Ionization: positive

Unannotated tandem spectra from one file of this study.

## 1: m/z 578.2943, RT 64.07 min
**main peaks [> 10 %]** 366.205, 578.294
